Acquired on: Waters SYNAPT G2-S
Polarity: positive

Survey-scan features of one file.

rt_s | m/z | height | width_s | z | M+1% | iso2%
501 | 276.1439 | 7.7e2 | 20 | - | - | -
501 | 279.0378 | 7.1e2 | 28 | - | - | -
501 | 125.1125 | 6.0e2 | 15 | - | - | -
501 | 191.0550 | 3.9e2 | 91 | - | - | -
504 | 187.0787 | 1.1e3 | 21 | - | - | -
504 | 339.0570 | 4.0e2 | 20 | - | - | -
509 | 162.0760 | 1.3e3 | 20 | - | - | -
509 | 127.0388 | 9.8e2 | 16 | - | - | -
509 | 126.0553 | 5.0e2 | 21 | - | - | -
509 | 164.0919 | 4.5e2 | 23 | - | - | -
509 | 407.2282 | 3.0e2 | 16 | - | - | -
509 | 138.0921 | 2.6e2 | 31 | - | - | -
512 | 263.0740 | 8.0e2 | 16 | - | - | -
512 | 136.0617 | 6.0e2 | 25 | - | - | -
520 | 341.0171 | 8.9e2 | 80 | - | - | -
520 | 134.0811 | 7.8e2 | 15 | - | - | -
520 | 416.0371 | 3.6e2 | 23 | - | - | -
529 | 321.1299 | 1.3e3 | 52 | - | - | -
529 | 201.1166 | 1.2e3 | 21 | - | - | -
529 | 708.1291 | 1.1e3 | 40 | 1 | 54 | -
529 | 298.8125 | 1.0e3 | 37 | - | - | -
529 | 492.6901 | 8.1e2 | 37 | - | - | -
529 | 374.7490 | 7.3e2 | 28 | - | - | -
529 | 156.0421 | 7.3e2 | 17 | - | - | -
529 | 222.8236 | 7.3e2 | 25 | - | - | -
529 | 446.6838 | 7.2e2 | 28 | - | - | -
529 | 117.0546 | 6.8e2 | 25 | - | - | -
529 | 784.1441 | 6.1e2 | 20 | 3 | 143 | -
529 | 483.2150 | 4.8e2 | 40 | - | - | -
529 | 798.5896 | 4.5e2 | 28 | - | - | -
532 | 234.9168 | 1.3e3 | 17 | - | - | -
532 | 828.4815 | 1.3e3 | 20 | - | - | -
532 | 573.6306 | 1.2e3 | 17 | - | - | -
532 | 372.8283 | 1.2e3 | 17 | - | - | -
532 | 514.6978 | 1.2e3 | 28 | - | - | -
532 | 510.7396 | 1.1e3 | 17 | - | - | -
532 | 574.6334 | 1.1e3 | 28 | - | - | -
532 | 622.6068 | 9.5e2 | 25 | - | - | -
532 | 673.5866 | 9.1e2 | 20 | - | - | -
532 | 409.1819 | 8.8e2 | 65 | - | - | -
532 | 481.6793 | 8.5e2 | 20 | - | - | -
532 | 640.5921 | 7.6e2 | 21 | - | - | -
532 | 568.7024 | 7.3e2 | 21 | - | - | -
532 | 608.7134 | 7.2e2 | 20 | - | - | -
532 | 582.5939 | 6.7e2 | 25 | - | - | -
532 | 453.2074 | 6.3e2 | 44 | - | - | -
532 | 774.5436 | 6.1e2 | 21 | - | - | -
532 | 332.8165 | 6.1e2 | 25 | - | - | -
532 | 656.6039 | 5.8e2 | 20 | - | - | -
532 | 664.5406 | 5.6e2 | 28 | - | - | -
532 | 636.6349 | 5.5e2 | 25 | - | - | -
532 | 300.8115 | 5.3e2 | 25 | - | - | -
532 | 648.6538 | 5.3e2 | 28 | - | - | -
532 | 534.6986 | 5.2e2 | 28 | - | - | -
532 | 716.6030 | 4.7e2 | 24 | - | - | -
532 | 571.2691 | 4.4e2 | 60 | - | - | -
537 | 594.6031 | 1.3e3 | 25 | - | - | -
537 | 523.6509 | 1.2e3 | 20 | - | - | -
537 | 571.6309 | 1.1e3 | 25 | - | - | -
537 | 542.6519 | 1.1e3 | 13 | - | - | -
537 | 444.6835 | 1.1e3 | 28 | - | - | -
537 | 549.6348 | 1.1e3 | 17 | - | - | -
537 | 814.5664 | 1.0e3 | 20 | - | - | -
537 | 512.6594 | 9.8e2 | 25 | - | - | -
537 | 641.5907 | 9.8e2 | 20 | - | - | -
537 | 583.6216 | 9.3e2 | 20 | 1 | 54 | -
537 | 610.5954 | 8.6e2 | 25 | 1 | 54 | -
537 | 582.6222 | 8.3e2 | 20 | - | - | -
537 | 608.6424 | 8.3e2 | 25 | - | - | -
537 | 803.5431 | 7.9e2 | 13 | - | - | -
537 | 816.5638 | 7.7e2 | 21 | - | - | -
537 | 744.5512 | 7.4e2 | 25 | - | - | -
537 | 788.5414 | 7.3e2 | 17 | - | - | -
537 | 396.7882 | 7.3e2 | 21 | - | - | -
537 | 629.5771 | 6.9e2 | 13 | - | - | -
537 | 659.5717 | 6.9e2 | 25 | - | - | -
537 | 614.6522 | 6.4e2 | 25 | - | - | -
537 | 806.6644 | 6.3e2 | 24 | - | - | -
537 | 388.7197 | 5.9e2 | 40 | - | - | -
537 | 694.5601 | 5.8e2 | 33 | - | - | -
537 | 224.8203 | 5.7e2 | 21 | - | - | -
537 | 786.4791 | 5.6e2 | 28 | - | - | -
537 | 162.8997 | 5.5e2 | 40 | - | - | -
537 | 564.6449 | 5.3e2 | 17 | - | - | -
537 | 138.9196 | 5.2e2 | 37 | - | - | -
537 | 619.5861 | 5.0e2 | 25 | - | - | -
537 | 514.6641 | 4.9e2 | 28 | - | - | -
537 | 706.6138 | 4.9e2 | 24 | - | - | -
537 | 726.5398 | 4.6e2 | 20 | - | - | -
537 | 601.6099 | 4.5e2 | 28 | - | - | -
537 | 836.5378 | 4.1e2 | 28 | - | - | -
537 | 722.5056 | 4.0e2 | 48 | - | - | -
537 | 530.6252 | 3.9e2 | 21 | - | - | -
537 | 541.2568 | 3.6e2 | 60 | - | - | -
540 | 375.2136 | 1.3e3 | 28 | - | - | -
540 | 528.6283 | 9.5e2 | 37 | - | - | -
540 | 648.5692 | 9.4e2 | 33 | - | - | -
540 | 354.7796 | 9.0e2 | 37 | - | - | -
540 | 609.5975 | 7.7e2 | 28 | - | - | -
540 | 714.6049 | 7.7e2 | 25 | - | - | -
540 | 559.6200 | 7.5e2 | 24 | - | - | -
540 | 438.7226 | 7.3e2 | 33 | - | - | -
540 | 672.5863 | 6.8e2 | 28 | - | - | -
540 | 560.6174 | 6.7e2 | 20 | - | - | -
540 | 620.5870 | 6.7e2 | 24 | - | - | -
540 | 576.6321 | 6.1e2 | 37 | - | - | -
540 | 711.5389 | 5.7e2 | 24 | - | - | -
540 | 830.4788 | 5.6e2 | 20 | - | - | -
540 | 822.5188 | 5.3e2 | 20 | - | - | -
540 | 616.6516 | 5.2e2 | 25 | - | - | -
540 | 723.5668 | 5.2e2 | 25 | - | - | -
540 | 390.7162 | 5.0e2 | 28 | - | - | -
540 | 704.5884 | 4.9e2 | 24 | - | - | -
540 | 750.5900 | 4.5e2 | 28 | - | - | -
540 | 632.6022 | 3.9e2 | 28 | - | - | -
540 | 804.4504 | 3.8e2 | 21 | - | - | -
545 | 526.6285 | 1.2e3 | 32 | - | - | -
545 | 344.2059 | 1.0e3 | 17 | - | - | -
545 | 497.2312 | 5.8e2 | 41 | - | - | -
545 | 826.5029 | 5.2e2 | 20 | - | - | -
545 | 518.6466 | 4.0e2 | 28 | - | - | -
549 | 277.1044 | 1.4e3 | 52 | - | - | -
549 | 224.1282 | 1.2e3 | 33 | - | - | -
549 | 365.1561 | 1.1e3 | 64 | - | - | -
549 | 289.1401 | 9.7e2 | 48 | - | - | -
549 | 439.1933 | 7.9e2 | 60 | - | - | -
549 | 347.1822 | 7.6e2 | 52 | - | - | -
549 | 323.1979 | 3.7e2 | 28 | - | - | -
552 | 270.0641 | 1.0e3 | 12 | - | - | -
552 | 166.1072 | 9.5e2 | 28 | - | - | -
552 | 799.2437 | 7.8e2 | 57 | - | - | -
552 | 395.1669 | 5.5e2 | 72 | - | - | -
552 | 356.7772 | 5.0e2 | 33 | - | - | -
552 | 483.2214 | 4.6e2 | 25 | - | - | -
552 | 701.4104 | 2.9e2 | 25 | - | - | -
552 | 291.0841 | 2.8e2 | 15 | - | - | -
557 | 178.1079 | 1.2e3 | 21 | - | - | -
557 | 203.1390 | 8.6e2 | 20 | - | - | -
557 | 188.1281 | 7.2e2 | 20 | - | - | -
557 | 351.0989 | 7.1e2 | 45 | - | - | -
557 | 326.3778 | 6.6e2 | 150 | - | - | -
557 | 125.0713 | 5.8e2 | 24 | - | - | -
557 | 138.0554 | 4.7e2 | 20 | - | - | -
557 | 237.1958 | 4.2e2 | 17 | - | - | -
557 | 486.5065 | 3.5e2 | 40 | - | - | -
560 | 429.2389 | 1.3e3 | 28 | - | - | -
560 | 187.1442 | 1.2e3 | 33 | - | - | -
560 | 173.1283 | 9.9e2 | 25 | - | - | -
560 | 168.1029 | 7.7e2 | 17 | - | - | -
560 | 308.1851 | 7.1e2 | 25 | - | - | -
560 | 226.1438 | 6.9e2 | 21 | - | - | -
560 | 215.1397 | 6.6e2 | 21 | - | - | -
560 | 801.2478 | 6.1e2 | 93 | - | - | -
560 | 110.0714 | 5.9e2 | 17 | - | - | -
560 | 148.0974 | 5.5e2 | 20 | - | - | -
560 | 280.1883 | 5.3e2 | 33 | - | - | -
560 | 527.2441 | 4.6e2 | 60 | - | - | -
560 | 122.0713 | 4.4e2 | 20 | - | - | -
560 | 369.3829 | 3.1e2 | 28 | - | - | -
560 | 241.2719 | 2.6e2 | 36 | - | - | -
565 | 189.1239 | 1.2e3 | 17 | - | - | -
565 | 663.4498 | 1.2e3 | 20 | - | - | -
565 | 150.1127 | 8.9e2 | 28 | - | - | -
565 | 279.6847 | 8.7e2 | 28 | - | - | -
565 | 721.5026 | 8.1e2 | 17 | - | - | -
565 | 114.0913 | 7.8e2 | 24 | - | - | -
565 | 255.0907 | 7.7e2 | 24 | - | - | -
565 | 297.0232 | 5.1e2 | 17 | - | - | -
565 | 324.3252 | 4.7e2 | 21 | - | - | -
565 | 445.2906 | 4.4e2 | 32 | - | - | -
565 | 324.9861 | 3.6e2 | 36 | - | - | -
565 | 459.4720 | 3.3e2 | 53 | - | - | -
569 | 375.0966 | 1.2e3 | 23 | - | - | -
569 | 763.2129 | 9.8e2 | 85 | - | - | -
569 | 165.9663 | 6.4e2 | 15 | - | - | -
569 | 322.2113 | 4.9e2 | 33 | - | - | -
569 | 688.2094 | 4.5e2 | 23 | - | - | -
574 | 327.2016 | 3.6e2 | 36 | - | - | -
577 | 162.3824 | 1.3e3 | 25 | - | - | -
577 | 507.0510 | 1.2e3 | 20 | - | - | -
577 | 162.5384 | 6.6e2 | 15 | - | - | -
577 | 537.1651 | 4.9e2 | 98 | - | - | -
577 | 779.1541 | 4.5e2 | 36 | - | - | -
577 | 103.2486 | 3.0e2 | 15 | - | - | -
580 | 431.1387 | 5.8e2 | 20 | - | - | -
580 | 163.4289 | 2.8e2 | 15 | - | - | -
580 | 432.2796 | 2.3e2 | 48 | - | - | -
585 | 162.4554 | 1.2e3 | 20 | - | - | -
585 | 209.1732 | 1.1e3 | 238 | - | - | -
585 | 264.1258 | 8.3e2 | 20 | - | - | -
585 | 689.2000 | 6.8e2 | 52 | - | - | -
585 | 401.2370 | 4.5e2 | 69 | - | - | -
585 | 285.3321 | 4.4e2 | 28 | - | - | -
585 | 802.2450 | 4.0e2 | 88 | - | - | -
585 | 163.2476 | 3.0e2 | 15 | - | - | -
589 | 114.0665 | 1.3e3 | 16 | - | - | -
589 | 209.1523 | 8.4e2 | 28 | - | - | -
589 | 162.9880 | 2.8e2 | 20 | - | - | -
593 | 342.0173 | 7.0e2 | 45 | - | - | -
593 | 763.2250 | 6.3e2 | 45 | - | - | -
